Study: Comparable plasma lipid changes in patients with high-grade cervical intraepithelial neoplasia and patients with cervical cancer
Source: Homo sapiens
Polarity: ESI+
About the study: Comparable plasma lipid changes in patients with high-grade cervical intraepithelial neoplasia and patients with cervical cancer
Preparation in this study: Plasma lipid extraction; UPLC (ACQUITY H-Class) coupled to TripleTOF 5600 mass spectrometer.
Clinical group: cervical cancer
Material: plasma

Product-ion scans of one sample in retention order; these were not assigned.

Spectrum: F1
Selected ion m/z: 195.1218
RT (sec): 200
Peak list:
195.1241 78
195.1201 100
139.1075 5
135.0645 5
134.9792 5
134.9595 5
133.0883 11
133.0817 11
123.1194 5
113.0994 5
107.0841 5
97.9941 5
95.0831 5
89.0631 17
89.0538 5
88.1136 5
88.1070 5
$$$$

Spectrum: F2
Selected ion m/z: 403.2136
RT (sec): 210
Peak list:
403.2130 100
362.2308 7
321.2046 10
316.1978 3
315.0005 3
59.0657 3
59.0613 3
$$$$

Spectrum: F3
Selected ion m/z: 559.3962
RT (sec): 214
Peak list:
559.3980 69
559.3879 100
515.1271 3
506.5052 3
499.0981 3
497.8710 3
440.2505 3
439.1632 3
425.9286 3
409.9047 3
59.0657 13
59.0614 13
$$$$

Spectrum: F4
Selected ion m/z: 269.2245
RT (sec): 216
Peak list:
269.2264 45
269.2241 75
269.2218 100
251.1965 10
233.1546 5
227.1743 5
226.1766 5
225.0137 5
222.1405 5
214.1712 5
213.1613 15
159.1186 10
145.1051 10
133.1015 10
121.0963 10
104.9908 10
93.0730 10
60.0645 5
$$$$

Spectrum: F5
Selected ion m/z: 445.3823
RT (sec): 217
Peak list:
445.3765 100
429.0927 65
341.0141 65
59.0623 65
58.9245 32
$$$$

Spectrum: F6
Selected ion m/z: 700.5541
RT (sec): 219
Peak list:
700.5620 100
700.5508 80
622.9950 4
283.0519 4
265.1639 4
$$$$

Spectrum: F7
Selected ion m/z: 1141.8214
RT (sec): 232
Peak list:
1141.8220 100
1079.7360 6
1071.8209 6
1065.8298 6
1051.1067 6
1019.3765 6
1017.8343 6
976.1640 6
955.7800 6
935.7752 6
838.2336 6
835.2624 6
784.7307 6
398.8607 6
$$$$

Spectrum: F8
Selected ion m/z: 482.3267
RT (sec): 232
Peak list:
482.3249 82
465.3729 29
341.3134 100
341.3055 94
341.3003 64
341.2899 35
$$$$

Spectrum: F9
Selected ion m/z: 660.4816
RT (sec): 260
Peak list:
660.4863 100
660.4717 90
73.0898 5
$$$$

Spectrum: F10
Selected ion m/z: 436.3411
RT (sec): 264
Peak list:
436.3460 67
436.3371 100
419.3785 17
391.2898 33
391.2814 45
391.2702 17
391.2451 11
377.1192 11
279.1668 11
167.0277 11
149.0216 22
$$$$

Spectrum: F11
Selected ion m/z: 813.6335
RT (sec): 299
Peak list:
813.6411 100
813.6330 87
753.0117 6
752.4960 6
751.8722 6
751.7715 6
751.6436 6
413.2758 6
$$$$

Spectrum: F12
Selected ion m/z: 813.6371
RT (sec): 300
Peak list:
813.6432 100
813.6352 52
769.7464 4
754.1347 4
751.8201 4
751.4211 4
725.8900 4
725.7758 4
721.0219 4
717.3162 4
710.1444 4
59.0708 4
$$$$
